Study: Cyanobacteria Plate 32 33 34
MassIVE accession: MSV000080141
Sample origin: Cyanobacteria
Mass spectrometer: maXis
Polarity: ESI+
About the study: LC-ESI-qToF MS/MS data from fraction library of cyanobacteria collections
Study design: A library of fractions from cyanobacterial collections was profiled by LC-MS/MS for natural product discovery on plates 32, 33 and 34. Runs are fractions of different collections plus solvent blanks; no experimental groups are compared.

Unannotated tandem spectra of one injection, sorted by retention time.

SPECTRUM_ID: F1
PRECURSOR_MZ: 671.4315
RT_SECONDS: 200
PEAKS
100.1118	204
101.1143	48
128.1087	19
134.0959	18
142.0852	15
156.1048	15
184.1294	15
185.1643	108
186.1661	16
210.1482	98
213.1589	137
241.1890	24
242.0196	23
244.0168	22
315.1756	15
340.2599	999
341.2635	209
342.2657	57
453.3438	456
454.3447	106
455.3505	18
459.2791	19
END

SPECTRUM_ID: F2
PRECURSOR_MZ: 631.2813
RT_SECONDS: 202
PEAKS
140.1066	999
168.1019	824
224.1017	295
228.0023	738
229.9986	505
251.1384	453
334.1775	922
335.1756	234
352.1855	332
389.0861	278
436.2449	425
437.2428	344
465.2674	252
564.7344	563
565.2325	485
565.7320	582
566.2341	530
621.2760	393
621.7743	264
622.2783	573
622.7789	486
623.2880	230
END

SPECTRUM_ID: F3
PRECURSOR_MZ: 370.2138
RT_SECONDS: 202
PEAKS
100.0747	38
105.0723	57
128.0706	999
129.0765	51
130.0740	34
133.1028	36
145.0628	53
177.0859	67
207.0951	60
243.1501	39
293.1320	52
314.1793	37
368.3035	37
370.2136	815
END

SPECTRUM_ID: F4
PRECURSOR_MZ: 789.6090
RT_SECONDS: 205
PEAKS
95.0860	77
105.0709	78
109.1012	73
119.0872	67
121.1006	83
123.1156	93
131.0847	143
147.1174	117
149.1310	155
159.1161	103
161.1329	105
185.1339	72
187.1471	71
213.1631	67
302.2159	75
343.2637	96
645.5230	75
753.5818	85
754.5845	70
771.5955	87
772.6024	82
789.6093	999
END

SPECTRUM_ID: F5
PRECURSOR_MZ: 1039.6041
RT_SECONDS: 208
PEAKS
167.1178	66
181.1358	105
182.1381	91
209.1284	291
212.1383	70
242.0172	204
244.0157	145
245.0174	51
469.2978	116
470.3008	53
471.2896	61
478.1294	157
480.1324	138
481.1306	122
721.4301	67
957.4986	51
1019.4918	146
1020.4986	62
1035.5179	95
1036.5129	76
1037.4966	169
1039.6028	999
END

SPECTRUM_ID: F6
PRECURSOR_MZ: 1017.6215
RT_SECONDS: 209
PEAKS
100.1095	157
134.0935	124
181.1315	146
185.1281	134
209.1293	286
242.0175	140
299.1967	622
300.2016	165
356.2163	283
404.1989	152
469.3027	999
470.3073	265
478.1315	237
549.3280	364
550.3299	182
660.3967	244
661.3956	147
719.4294	177
720.4373	146
886.5284	240
887.5295	196
1003.4775	184
END

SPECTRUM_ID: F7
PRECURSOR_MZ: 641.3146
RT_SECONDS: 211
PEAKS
113.0708	63
129.0562	53
140.1063	86
168.1027	78
228.0046	60
230.0005	77
244.0158	89
278.1004	117
279.1046	55
301.2377	86
344.1720	33
369.1553	53
414.2638	49
462.2846	53
495.2484	34
569.2607	55
570.2684	41
638.3986	47
639.4244	42
641.3141	999
END

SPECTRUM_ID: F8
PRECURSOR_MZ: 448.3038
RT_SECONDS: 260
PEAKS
149.1326	73
151.0617	52
308.2654	84
312.1954	61
333.2407	49
405.1537	85
430.2958	220
431.2948	103
444.1517	101
446.2411	61
446.3319	71
448.3017	999
END

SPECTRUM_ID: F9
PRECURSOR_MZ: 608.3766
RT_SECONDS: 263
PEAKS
151.0791	57
183.0633	71
194.0796	51
273.1337	58
333.2374	186
334.2396	46
412.2815	98
430.2278	35
430.2907	939
431.2952	172
431.3657	68
432.2978	75
449.3210	131
450.3272	40
451.3272	48
493.3151	105
494.3156	35
590.3635	244
591.3676	126
608.3748	999
END

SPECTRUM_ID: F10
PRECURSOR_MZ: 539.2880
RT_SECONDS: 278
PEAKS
95.0847	34
109.0296	136
111.0432	76
132.9951	80
191.0011	43
239.2363	227
240.2384	52
265.0311	62
313.2693	131
537.3157	36
539.2867	999
END

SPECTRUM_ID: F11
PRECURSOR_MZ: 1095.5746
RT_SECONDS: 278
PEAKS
109.1016	18
151.1462	18
165.1627	18
190.9989	77
221.2274	21
239.2367	223
240.2379	45
257.2437	21
265.0388	19
313.2708	103
314.2781	49
539.2031	19
539.2875	999
540.2910	369
541.2888	152
542.2881	22
579.2798	20
END

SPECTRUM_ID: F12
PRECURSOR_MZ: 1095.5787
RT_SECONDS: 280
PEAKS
111.0442	13
123.1133	34
127.0386	21
132.9930	18
151.0097	24
151.1493	19
190.9996	85
209.0125	26
221.2286	38
239.2356	196
239.2648	34
240.2395	43
257.2493	15
265.0407	22
313.2737	93
314.2768	30
539.2880	999
540.2896	365
541.2859	110
542.2950	21
544.9330	13
END
